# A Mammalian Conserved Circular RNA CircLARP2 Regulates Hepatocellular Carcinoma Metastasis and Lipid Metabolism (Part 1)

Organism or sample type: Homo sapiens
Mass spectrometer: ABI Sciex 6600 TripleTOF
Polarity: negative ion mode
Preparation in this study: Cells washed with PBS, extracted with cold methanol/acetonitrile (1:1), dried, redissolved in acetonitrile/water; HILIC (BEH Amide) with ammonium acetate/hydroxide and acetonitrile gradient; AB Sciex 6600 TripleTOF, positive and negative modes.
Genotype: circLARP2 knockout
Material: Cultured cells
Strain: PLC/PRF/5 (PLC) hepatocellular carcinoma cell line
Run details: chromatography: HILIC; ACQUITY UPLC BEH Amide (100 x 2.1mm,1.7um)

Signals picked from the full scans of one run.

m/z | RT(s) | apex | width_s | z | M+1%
288.140 | 151 | 1.2e3 | 9 | - | -
291.095 | 151 | 9.7e2 | 9 | - | -
128.010 | 152 | 1.8e3 | 5 | - | -
126.001 | 152 | 1.0e3 | 7 | - | -
689.172 | 152 | 6.1e3 | 5 | 1 | 31
391.046 | 152 | 5.0e3 | 5 | 1 | 18
415.094 | 152 | 4.2e3 | 8 | 1 | 25
74.007 | 152 | 3.8e3 | 7 | - | -
355.071 | 152 | 2.2e3 | 9 | 1 | 28
484.089 | 152 | 1.3e3 | 6 | - | -
434.041 | 152 | 1.0e3 | 8 | 1 | 24
391.051 | 153 | 4.5e3 | 7 | 1 | 19
138.019 | 153 | 1.5e3 | 27 | - | -
166.057 | 153 | 1.4e3 | 7 | - | -
443.088 | 153 | 1.0e3 | 10 | - | -
353.056 | 155 | 1.2e3 | 11 | - | -
409.120 | 156 | 1.2e3 | 6 | - | -
107.036 | 156 | 1.1e3 | 17 | - | -
708.449 | 157 | 1.5e3 | 6 | 1 | 48
306.057 | 158 | 5.5e3 | 7 | 1 | 12
111.020 | 158 | 3.9e3 | 7 | 1 | 6
61.018 | 158 | 3.5e3 | 102 | - | -
325.065 | 158 | 2.9e3 | 7 | - | -
509.114 | 158 | 2.5e3 | 4 | 1 | 25
152.034 | 158 | 2.4e3 | 13 | - | -
495.115 | 158 | 1.9e3 | 7 | 1 | 27
328.040 | 158 | 1.5e3 | 5 | - | -
487.127 | 158 | 1.4e3 | 5 | 1 | 30
531.094 | 158 | 1.0e3 | 4 | - | -
131.071 | 158 | 2.8e3 | 38 | 1 | 8
217.003 | 158 | 1.7e3 | 31 | - | -
347.044 | 158 | 1.6e3 | 6 | 1 | 16
153.031 | 158 | 1.5e3 | 8 | - | -
331.075 | 158 | 1.5e3 | 7 | - | -
146.965 | 158 | 1.3e3 | 13 | - | -
480.304 | 158 | 1.2e3 | 3 | - | -
301.017 | 159 | 1.3e3 | 6 | - | -
255.235 | 159 | 1.2e3 | 8 | - | -
429.096 | 159 | 1.0e3 | 9 | - | -
761.580 | 160 | 2.8e3 | 14 | 1 | 41
